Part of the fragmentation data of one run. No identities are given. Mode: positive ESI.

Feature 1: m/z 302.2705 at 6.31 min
106.0849	34
168.9063	16
192.9938	17
201.9560	14
209.9941	12
246.9807	17
263.1440	15
283.2733	12
300.1978	16
302.2728	100

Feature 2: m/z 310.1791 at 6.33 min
179.1024	5
219.0940	6
225.0378	6
229.9988	8
237.0282	5
258.0915	6
284.9189	6
287.9593	6
296.9760	7
310.1767	100

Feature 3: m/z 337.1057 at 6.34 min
137.0597	7
184.9950	8
192.8870	9
283.0509	9
290.2507	8
299.9935	23
327.1326	8
329.2027	9
335.2246	16
337.1076	100

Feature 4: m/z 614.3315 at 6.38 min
104.1047	21
152.0723	17
188.0919	54
311.2606	65
312.2588	13
530.2891	32
531.2934	14
596.3157	28
597.3226	25
614.3317	100

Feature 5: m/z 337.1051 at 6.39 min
97.0664	8
159.1174	7
178.9904	7
184.0784	7
191.1413	8
221.0368	10
286.0050	8
310.9098	7
315.0673	8
337.1056	100

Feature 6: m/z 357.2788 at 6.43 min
121.0994	9
133.1035	10
137.1325	10
147.1174	12
175.1494	12
181.1236	11
193.1220	15
195.1356	10
339.2700	15
357.2823	100

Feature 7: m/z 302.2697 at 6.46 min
85.0997	9
88.0736	27
104.0663	8
106.0883	21
232.0646	8
241.2160	23
242.2126	14
281.1424	8
281.8994	9
302.2668	100

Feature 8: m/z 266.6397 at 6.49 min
112.9907	51
118.9176	49
125.0011	53
135.0790	62
172.9446	43
181.0242	53
185.0848	57
205.0849	46
240.0986	100
265.1113	55

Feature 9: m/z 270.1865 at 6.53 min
132.0782	7
135.0050	9
135.0775	12
144.0992	7
156.0407	9
204.9961	8
205.9376	7
240.1378	17
245.0978	12
270.1871	100

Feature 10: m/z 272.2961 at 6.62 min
109.1016	2
131.0838	2
178.9232	3
184.0460	2
184.9892	2
240.1010	5
249.0599	2
256.0131	4
270.3343	2
272.2956	100

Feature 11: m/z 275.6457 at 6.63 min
81.0702	53
95.0849	31
184.0733	69
185.0730	30
196.9323	41
206.9255	34
240.1019	81
256.0027	100
266.8456	31
274.0151	64

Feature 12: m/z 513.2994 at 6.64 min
86.0979	7
104.1072	50
146.9842	5
162.9435	4
184.0733	5
311.2610	16
457.2333	73
458.2394	8
476.3124	6
513.3006	100

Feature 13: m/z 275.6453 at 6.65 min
81.0667	27
167.0455	36
181.0353	50
185.0365	27
188.9237	40
240.1005	79
256.0050	100
258.0321	53
267.0825	27
270.9679	36

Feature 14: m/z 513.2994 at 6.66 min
86.0991	4
104.1071	53
240.0989	7
311.1867	7
311.2579	14
417.1743	4
457.2351	47
458.2310	7
476.3141	12
513.2994	100

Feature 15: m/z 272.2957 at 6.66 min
95.0842	9
107.0882	8
127.1188	10
158.1895	9
188.9205	8
214.9387	8
237.9936	8
240.1043	11
256.0102	11
272.2932	100

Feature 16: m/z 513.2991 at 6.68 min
86.0976	6
104.1066	63
146.9858	10
184.0659	8
311.2578	15
383.1884	6
457.2348	82
458.2404	18
476.3064	13
513.3021	100

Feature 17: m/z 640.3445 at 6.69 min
188.0918	46
220.0415	18
337.2303	18
337.2732	100
556.3030	33
557.2913	26
604.3303	27
622.3294	30
622.3622	26
640.3446	68

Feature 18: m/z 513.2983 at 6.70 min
86.0975	8
104.1060	65
105.1111	7
146.9835	21
378.1441	7
457.2341	56
458.2439	18
476.3186	8
477.3186	8
513.2994	100

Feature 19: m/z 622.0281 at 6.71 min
231.0035	5
285.9602	7
289.9490	5
316.3248	6
338.3034	5
351.9501	4
476.0017	5
477.9946	8
540.0071	18
622.0296	100

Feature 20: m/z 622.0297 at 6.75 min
173.0217	5
269.9384	7
317.0595	5
335.0648	6
361.2762	29
362.2761	8
393.9715	6
415.9748	5
603.2931	7
622.0299	100

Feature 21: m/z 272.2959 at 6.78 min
154.9420	2
169.0459	2
190.9644	2
208.0244	2
213.0281	2
228.1325	2
230.9841	2
254.2639	2
255.2909	2
272.2961	100

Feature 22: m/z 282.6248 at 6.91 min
113.1369	30
121.1004	30
133.0664	40
136.9292	29
152.9868	27
154.9424	100
192.9596	46
210.9675	38
228.9837	82
249.0839	36

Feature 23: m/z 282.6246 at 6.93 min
107.0846	47
113.0584	46
136.9294	54
140.9253	44
154.9455	94
185.0790	43
218.0188	50
228.9819	100
241.7797	46
246.9913	86

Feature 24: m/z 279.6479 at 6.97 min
104.1083	53
131.0022	22
136.9291	20
149.0117	25
167.0465	21
180.9603	22
184.0745	100
198.9745	31
210.9672	22
250.1052	18

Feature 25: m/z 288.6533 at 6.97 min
104.1061	79
154.9359	48
156.0928	44
172.9525	46
184.0773	71
190.9604	43
240.0995	55
256.0084	100
258.0185	53
279.1298	55

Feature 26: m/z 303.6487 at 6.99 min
93.0683	29
130.9989	38
154.9472	22
165.7930	22
172.9508	21
175.1384	20
180.9581	38
184.0712	100
185.0859	24
210.9695	39

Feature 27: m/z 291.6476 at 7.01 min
104.1075	87
136.9168	45
154.9402	42
162.9454	90
172.9575	43
184.0699	81
227.9983	40
232.9725	52
252.1519	43
273.0045	100

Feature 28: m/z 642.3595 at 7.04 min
104.1076	8
220.0377	12
304.0772	16
339.2571	7
339.2917	100
340.2953	35
606.3413	13
607.7158	5
624.3565	9
642.3637	53

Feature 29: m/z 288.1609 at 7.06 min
118.9175	23
181.0207	18
184.0723	65
210.9725	18
221.2782	16
227.1801	16
240.1000	100
250.0692	16
268.1575	17
277.1558	80

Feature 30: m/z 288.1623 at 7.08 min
88.0391	14
154.9426	13
184.0745	100
240.0992	40
258.1274	9
264.1266	10
267.7940	11
268.1450	11
277.1525	98
286.1572	20

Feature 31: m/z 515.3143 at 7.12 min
124.9958	14
142.0680	12
146.9820	29
184.0725	84
313.2735	100
449.1929	16
459.2513	28
467.2102	14
496.3431	27
515.3123	69

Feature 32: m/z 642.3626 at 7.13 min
122.0588	12
152.0720	10
188.0916	51
339.2899	89
340.2910	21
540.3089	11
558.3205	46
606.3442	17
624.3491	24
642.3628	100

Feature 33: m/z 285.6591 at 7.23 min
104.1120	30
118.9196	26
166.0660	27
167.0451	28
172.9542	28
184.0751	67
198.9652	19
216.0826	18
277.1572	100
279.2404	19

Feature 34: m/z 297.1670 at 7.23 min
136.9106	42
182.8951	39
184.0734	69
239.2363	44
240.0988	39
256.0049	100
277.1563	89
286.1618	44
294.1473	61
297.1667	63

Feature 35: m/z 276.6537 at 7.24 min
104.1065	53
131.0021	100
158.0404	65
161.0981	58
168.0427	66
216.9791	66
221.1136	69
229.8807	63
268.1444	58
274.0164	87

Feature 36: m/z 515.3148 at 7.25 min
86.0963	7
104.1064	45
146.9814	7
184.0735	4
313.2760	17
314.2795	3
459.2493	65
460.2542	9
478.3323	10
515.3148	100

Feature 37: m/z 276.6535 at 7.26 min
81.0698	56
104.1053	34
136.9265	40
172.9511	51
180.9613	50
184.0756	100
192.9619	32
221.1169	62
256.1088	43
268.1561	41

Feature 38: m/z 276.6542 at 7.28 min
136.9303	35
137.1311	34
141.0928	37
167.0454	74
184.0754	100
198.9686	50
216.9742	35
253.0038	33
268.1468	34
274.9277	32

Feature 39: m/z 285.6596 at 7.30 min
80.9511	31
104.1079	100
112.9902	48
148.0577	31
162.9393	43
172.9494	30
184.0742	75
254.9968	31
276.0082	54
277.0893	41

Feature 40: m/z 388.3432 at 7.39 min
129.0920	100
130.0952	5
242.2345	3
269.1313	3
313.2048	3
339.0629	3
340.3221	4
341.1686	3
371.2929	3
388.3434	84

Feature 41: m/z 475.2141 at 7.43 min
154.9410	4
163.1461	4
172.9566	5
228.9795	8
247.2427	4
308.2939	19
339.2895	100
419.2594	5
462.3029	6
475.2135	24

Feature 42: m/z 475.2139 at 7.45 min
216.0635	8
308.2988	26
339.2162	7
339.2899	100
444.2989	5
447.7514	7
453.0359	6
457.2207	7
462.3035	6
475.2160	53

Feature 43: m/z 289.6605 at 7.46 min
83.0847	17
125.0029	19
183.0662	19
184.0580	32
196.9326	34
199.9386	18
214.9425	16
240.1009	100
256.0080	72
270.9706	19

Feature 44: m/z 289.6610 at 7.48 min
104.1063	61
124.9998	53
139.0377	48
184.0774	73
214.9091	46
214.9410	65
240.0114	47
240.1018	100
256.0111	71
281.1632	77

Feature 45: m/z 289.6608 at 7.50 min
83.0846	51
104.1044	30
158.0371	23
184.0756	45
214.9400	21
240.0993	100
241.1065	22
256.0015	70
265.2605	24
276.0301	21

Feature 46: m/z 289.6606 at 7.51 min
104.1064	19
166.0631	20
184.0720	55
198.9658	22
226.9351	18
240.1003	100
252.9512	25
256.0047	64
274.0112	18
281.1555	24

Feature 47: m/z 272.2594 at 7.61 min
90.0538	14
136.9312	18
145.0890	11
194.0046	14
233.1120	11
245.2761	10
245.9775	11
249.1080	10
256.9980	10
272.2565	100

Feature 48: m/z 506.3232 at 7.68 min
104.1063	43
124.9999	17
184.0728	61
334.3082	11
365.2671	9
365.3093	43
366.3107	22
488.3151	21
503.2800	9
506.3293	100

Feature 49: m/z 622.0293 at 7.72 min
104.1078	6
184.0745	11
247.9334	7
269.9528	5
345.9956	5
365.3043	5
475.9933	7
539.0428	5
619.3569	6
622.0295	100

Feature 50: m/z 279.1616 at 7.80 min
133.1036	15
149.0238	100
150.0305	23
151.0719	11
167.9178	11
190.1665	11
192.9883	14
213.9287	13
245.1169	13
266.9844	13

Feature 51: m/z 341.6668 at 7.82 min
86.0584	65
136.9340	40
221.9853	45
246.9863	51
293.1367	48
301.1396	100
303.6697	48
312.0212	40
339.2101	61
341.6649	92

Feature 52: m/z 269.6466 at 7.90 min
109.1017	18
175.9281	15
192.9733	24
211.1302	16
228.2293	24
234.9777	16
235.9603	18
244.2636	100
254.2524	57
261.0276	20

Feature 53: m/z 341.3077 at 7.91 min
86.0969	8
184.0716	9
210.9481	8
228.9762	12
253.1475	9
303.6689	9
306.1161	12
317.0409	8
339.2877	10
341.3074	100

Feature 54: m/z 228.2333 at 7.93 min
81.0731	7
115.9622	6
119.0077	6
130.0917	8
162.9722	7
175.0308	6
187.9945	6
214.9577	9
222.1556	15
228.2312	100

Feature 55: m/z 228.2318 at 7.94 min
95.0848	7
107.9491	7
133.9756	9
135.9677	8
173.1474	8
186.9576	7
204.9636	11
205.9766	7
206.9709	10
228.2350	100

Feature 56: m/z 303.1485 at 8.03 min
88.0392	58
136.9327	44
154.9447	40
172.9530	67
190.9619	72
228.9782	34
240.1018	36
246.9872	36
292.1436	100
301.1501	39

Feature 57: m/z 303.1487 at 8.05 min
88.0388	81
118.9197	46
136.9321	100
154.9415	66
172.9538	76
190.9636	33
228.9769	68
270.1471	59
279.1527	27
292.1415	46

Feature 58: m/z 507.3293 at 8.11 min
120.9647	2
341.2992	2
367.3224	8
368.3282	3
421.2344	2
461.2649	11
463.2639	1
504.3044	6
505.3108	5
507.3300	100

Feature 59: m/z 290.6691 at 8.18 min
86.0963	100
109.1033	45
131.0031	70
137.1293	38
149.0100	41
162.9470	41
179.0707	48
184.0752	42
196.9339	49
288.9946	62

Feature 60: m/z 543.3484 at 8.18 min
86.0957	8
104.1069	41
146.9836	11
184.0732	8
341.3036	13
477.2304	5
487.2808	62
488.2864	12
506.3616	7
543.3459	100

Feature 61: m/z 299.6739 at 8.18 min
81.0722	16
104.1065	24
131.0020	13
148.0349	15
180.9598	18
181.0267	13
184.0755	65
281.8525	14
291.1690	37
299.6747	100

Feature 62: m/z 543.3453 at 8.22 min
86.0980	15
104.1064	61
146.9798	11
184.0739	16
341.2996	10
477.2261	10
487.2810	100
488.2844	16
506.3624	12
543.3436	85

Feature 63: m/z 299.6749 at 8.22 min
112.9934	28
163.0415	24
180.9609	21
203.1082	21
212.1755	22
213.2200	21
216.9700	17
257.1538	35
257.2584	19
299.6714	100

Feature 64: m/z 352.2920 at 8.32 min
86.0952	12
124.9993	8
184.0729	100
234.9998	8
261.2234	17
264.2679	86
265.2678	18
327.2511	9
343.2982	18
343.7895	9

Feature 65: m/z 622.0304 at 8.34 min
327.9690	7
329.9584	7
385.2612	6
434.9585	6
443.7826	6
461.2600	5
477.9861	10
540.0093	7
619.3491	5
622.0283	100

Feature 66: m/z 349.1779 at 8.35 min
109.0956	9
184.0708	68
184.2083	10
240.1026	9
256.2606	13
264.2691	20
264.8294	13
330.1066	8
346.9858	9
349.1810	100

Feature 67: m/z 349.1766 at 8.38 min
79.0605	19
137.0439	15
184.0741	56
264.2720	75
308.2554	16
322.9941	18
343.2617	22
343.9543	21
347.2527	24
349.1738	100

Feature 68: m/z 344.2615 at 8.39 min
103.0427	15
184.0724	59
240.0978	14
240.2677	14
255.2293	14
264.2722	34
265.2685	22
304.1823	13
342.2815	14
344.2641	100

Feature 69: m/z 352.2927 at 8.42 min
85.1059	18
124.9996	31
158.9062	16
184.0746	75
185.0753	42
264.2679	100
307.1958	18
315.2499	27
343.2852	42
343.7948	25

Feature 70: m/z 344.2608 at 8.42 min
103.0410	14
125.0020	17
184.0726	53
213.1664	15
264.2690	34
283.2724	14
327.2323	21
342.2641	17
342.2927	20
344.2639	100

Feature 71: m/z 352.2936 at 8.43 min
85.0999	6
124.9986	7
137.1323	5
184.0730	100
264.2696	44
265.2697	10
331.3037	5
343.2858	24
343.7881	13
350.1814	7

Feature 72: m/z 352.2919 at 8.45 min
83.0867	9
123.1191	11
124.9930	8
184.0735	100
256.2699	9
264.2708	43
265.2746	12
343.2918	20
343.8021	11
350.1371	7

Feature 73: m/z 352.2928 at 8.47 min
184.0740	100
230.9326	6
239.2388	9
263.8067	6
264.2686	63
265.2719	7
273.1938	6
315.2666	7
343.2868	42
350.1908	7

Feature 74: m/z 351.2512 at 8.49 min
104.1066	9
184.0738	100
264.2695	77
265.2696	16
343.2851	43
343.7878	8
348.7396	8
349.1457	8
349.1825	18
351.2491	96

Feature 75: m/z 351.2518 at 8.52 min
99.1181	6
184.0732	94
221.0850	6
264.2680	53
265.2795	15
343.2897	19
343.7837	11
349.1760	12
349.2532	6
351.2516	100

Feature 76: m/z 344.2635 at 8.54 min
76.0219	18
97.1045	12
184.0742	31
240.2689	18
264.2700	20
265.2726	12
298.2538	20
299.2563	13
342.1873	11
344.2634	100

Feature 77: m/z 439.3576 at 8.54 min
140.0666	25
161.1292	28
165.1249	23
233.1908	23
245.1874	22
254.2585	23
314.9331	24
331.2058	24
421.3482	49
439.3630	100

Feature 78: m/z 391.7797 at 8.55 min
86.0944	20
184.0729	25
371.2664	100
371.7723	33
372.2663	14
380.2672	68
380.7708	30
381.2698	16
389.2288	12
389.2622	26

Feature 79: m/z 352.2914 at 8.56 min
86.0975	7
125.0032	10
184.0734	100
185.0765	9
239.2424	7
256.2634	8
264.2694	81
265.2732	22
343.2849	25
343.7846	9

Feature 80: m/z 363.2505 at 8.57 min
137.1003	8
149.0244	8
167.0374	9
177.0040	8
223.1009	9
347.3098	8
350.1331	11
356.2073	11
360.2060	9
363.2515	100

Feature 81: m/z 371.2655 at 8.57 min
91.0538	16
136.9313	21
163.9517	19
172.9530	16
226.8184	15
232.9377	18
258.0440	16
264.2759	17
340.3635	23
371.2646	100

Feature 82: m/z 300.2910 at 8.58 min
127.1068	13
176.0829	15
187.1443	13
199.2038	12
208.1049	14
209.1051	14
221.1140	15
268.1336	12
283.2852	13
300.2881	100

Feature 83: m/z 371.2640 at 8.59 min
118.9200	78
198.9716	100
238.1307	52
257.1566	59
258.0185	50
278.1679	61
313.2217	52
343.8407	70
349.2769	57
362.2268	69

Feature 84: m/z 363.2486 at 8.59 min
135.0044	9
139.0426	9
149.0246	10
152.8995	16
221.0825	9
291.9198	11
294.9247	15
339.2200	9
352.2926	12
363.2507	100

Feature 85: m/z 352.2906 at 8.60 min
124.9994	9
133.0997	4
184.0744	100
195.0669	4
264.2690	64
265.2754	18
333.2931	6
343.2863	32
343.7836	10
344.2855	6

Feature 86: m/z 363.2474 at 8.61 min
126.1258	13
155.1271	9
161.0978	8
182.0807	10
224.9300	9
239.0875	13
301.1225	12
324.8875	12
329.3629	11
363.2520	100

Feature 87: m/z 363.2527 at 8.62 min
182.8869	7
184.0656	8
189.1308	8
203.1416	10
300.0964	9
312.0969	8
329.6509	10
330.9472	8
352.2159	10
363.2524	100

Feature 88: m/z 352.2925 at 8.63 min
83.0815	5
86.0967	6
109.1042	6
184.0738	100
264.2705	57
265.2741	9
331.3040	8
333.2980	6
343.2882	17
344.2925	6

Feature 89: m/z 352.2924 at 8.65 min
125.0011	8
184.0733	100
239.2456	6
256.2697	5
264.2682	63
265.2687	8
331.3050	7
343.2849	37
343.7912	17
344.2892	5

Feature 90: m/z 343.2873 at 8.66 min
85.1030	15
171.1185	13
172.9635	14
183.0324	16
184.0744	100
185.0755	13
227.9111	13
264.2696	30
334.9238	16
343.2869	25

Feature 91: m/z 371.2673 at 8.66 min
180.9564	12
264.2724	20
266.2809	17
273.2552	8
303.1663	10
352.2322	11
353.2442	9
362.2617	12
369.2584	14
371.2640	100

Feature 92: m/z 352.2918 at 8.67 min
125.0004	9
150.0003	4
184.0737	100
204.1371	4
264.2699	66
265.2774	7
266.7046	4
331.2941	9
343.2867	36
343.7875	15

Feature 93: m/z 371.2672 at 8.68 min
162.9457	20
180.9614	32
217.8411	16
243.8541	17
254.1477	17
264.2661	30
265.2763	17
362.2592	56
362.3836	18
371.2697	100

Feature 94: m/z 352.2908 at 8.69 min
184.0727	100
185.0739	7
256.2636	4
264.2696	63
265.2719	7
266.2761	4
331.0608	4
343.2892	24
343.7879	13
352.2869	5

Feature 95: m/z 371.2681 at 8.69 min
107.0825	15
130.0529	18
198.9645	19
265.2755	17
266.2909	33
324.2745	20
362.2168	15
362.2602	23
363.2719	17
371.2717	100

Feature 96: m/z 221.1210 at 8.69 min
105.0424	11
130.9966	8
136.9762	12
143.0853	9
149.0123	21
151.0175	8
157.0966	9
167.0247	17
178.9513	15
221.1197	100

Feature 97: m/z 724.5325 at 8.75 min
184.0728	100
274.0920	23
292.1025	20
361.2725	42
425.2676	19
542.4935	28
543.4939	24
666.4911	20
667.4782	24
724.5261	62

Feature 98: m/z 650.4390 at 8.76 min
149.9494	3
167.0664	4
184.0729	100
185.0745	5
285.2429	3
329.9868	4
362.2713	3
537.2835	3
547.9677	3
650.4350	100

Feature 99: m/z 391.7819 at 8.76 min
162.9458	21
184.0756	20
264.2691	36
362.7503	26
371.2631	100
371.7659	47
372.2685	19
380.2683	75
389.7798	21
390.2802	19

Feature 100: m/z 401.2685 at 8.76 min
184.0710	7
264.2708	6
294.6750	4
371.2466	6
371.7572	4
380.2503	4
388.2601	5
398.7597	6
399.3094	17
401.2651	100

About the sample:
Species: Mus musculus
Instrument: maXis
Study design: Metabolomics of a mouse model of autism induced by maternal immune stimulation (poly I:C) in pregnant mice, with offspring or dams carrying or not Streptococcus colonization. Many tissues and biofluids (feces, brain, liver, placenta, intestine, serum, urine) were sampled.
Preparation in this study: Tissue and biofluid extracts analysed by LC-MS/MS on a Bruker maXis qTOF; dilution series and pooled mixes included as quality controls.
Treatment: saline, Streptococcus
Material: fetal intestine
Title: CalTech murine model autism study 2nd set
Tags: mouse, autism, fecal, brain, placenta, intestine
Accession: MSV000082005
